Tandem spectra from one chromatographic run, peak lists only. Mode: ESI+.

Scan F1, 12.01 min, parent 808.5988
- 95.091: 5
- 144.072: 5
- 146.984: 24
- 158.967: 7
- 200.952: 9
- 226.955: 19
- 267.993: 5
- 270.964: 8
- 333.008: 5
- 468.996: 6
- 670.620: 13
- 671.600: 11
- 672.429: 5
- 672.539: 15
- 672.628: 100
- 673.497: 6
- 673.624: 40
- 674.634: 15
- 749.524: 9
- 751.533: 7

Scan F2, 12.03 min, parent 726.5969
- 135.004: 15
- 146.984: 4
- 158.915: 5
- 158.947: 9
- 158.968: 12
- 200.944: 4
- 216.930: 8
- 226.952: 7
- 315.002: 6
- 362.930: 8
- 542.495: 22
- 658.609: 100
- 659.454: 9
- 659.613: 38
- 660.608: 8
- 667.487: 6
- 685.310: 4
- 685.433: 19
- 686.384: 5
- 686.443: 5

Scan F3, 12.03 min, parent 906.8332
- 158.961: 13
- 226.953: 100
- 294.940: 12
- 362.873: 4
- 362.924: 29
- 430.911: 22
- 498.891: 5

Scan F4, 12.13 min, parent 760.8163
- 104.103: 6
- 158.920: 7
- 158.964: 32
- 159.964: 8
- 184.074: 100
- 185.074: 6
- 200.955: 25
- 216.925: 72
- 218.924: 9
- 226.952: 96
- 270.987: 6
- 284.918: 7
- 288.163: 7
- 336.919: 6
- 349.989: 5
- 352.898: 20
- 420.892: 9
- 421.227: 6
- 690.559: 6
- 690.632: 20
- 691.632: 15
- 692.638: 6

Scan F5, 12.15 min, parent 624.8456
- 158.963: 10
- 200.950: 8
- 216.923: 20
- 226.951: 28
- 284.297: 4
- 393.945: 5
- 475.995: 6
- 477.986: 9
- 540.000: 20
- 557.992: 5
- 606.635: 6
- 621.872: 5
- 622.029: 100
- 623.039: 19

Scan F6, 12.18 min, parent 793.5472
- 146.981: 33
- 158.965: 21
- 174.954: 8
- 184.073: 79
- 185.077: 19
- 186.075: 9
- 200.953: 15
- 226.951: 26
- 362.909: 11
- 542.359: 9
- 542.489: 100
- 543.492: 39
- 658.611: 29
- 659.611: 11
- 666.483: 79
- 667.477: 30
- 667.504: 34
- 668.490: 12
- 725.447: 11
- 725.552: 62
- 726.567: 32
- 727.567: 9

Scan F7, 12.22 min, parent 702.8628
- 158.966: 11
- 184.074: 74
- 185.077: 6
- 226.951: 100
- 294.938: 9
- 362.925: 25
- 430.912: 12

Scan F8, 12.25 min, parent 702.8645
- 158.966: 27
- 184.074: 59
- 226.952: 100
- 362.925: 12
- 430.914: 5

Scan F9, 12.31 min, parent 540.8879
- 104.110: 14
- 140.071: 11
- 146.987: 7
- 158.965: 10
- 174.955: 7
- 200.953: 100
- 226.947: 6
- 268.937: 5
- 310.935: 4
- 337.263: 6
- 339.292: 5
- 483.234: 18
- 484.219: 6
- 484.256: 6

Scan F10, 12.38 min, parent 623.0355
- 269.939: 8
- 274.930: 6
- 289.948: 8
- 311.943: 8
- 331.954: 16
- 333.943: 6
- 351.965: 9
- 353.955: 7
- 393.972: 27
- 411.979: 6
- 413.973: 17
- 415.966: 18
- 455.985: 25
- 457.991: 7
- 475.995: 25
- 477.991: 40
- 478.992: 6
- 540.005: 100
- 541.013: 17
- 558.019: 29
- 559.017: 9
- 623.032: 83

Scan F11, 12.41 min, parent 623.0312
- 269.930: 7
- 287.951: 5
- 289.942: 7
- 290.011: 5
- 331.954: 16
- 333.946: 6
- 351.965: 15
- 353.954: 7
- 373.966: 7
- 393.973: 25
- 413.976: 17
- 415.970: 17
- 455.991: 25
- 457.985: 9
- 475.998: 26
- 477.990: 42
- 478.973: 5
- 540.006: 94
- 541.003: 15
- 558.017: 31
- 559.014: 7
- 623.034: 100

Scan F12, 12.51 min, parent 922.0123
- 172.826: 5
- 184.077: 4
- 301.137: 6
- 324.910: 4
- 677.955: 7
- 771.045: 4
- 789.971: 4
- 922.015: 100

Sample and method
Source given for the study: animalia
Acquired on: maXis
Preparation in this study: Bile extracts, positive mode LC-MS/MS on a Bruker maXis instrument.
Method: positive mode LC-MS/MS, maXis
Material: bile
Dataset: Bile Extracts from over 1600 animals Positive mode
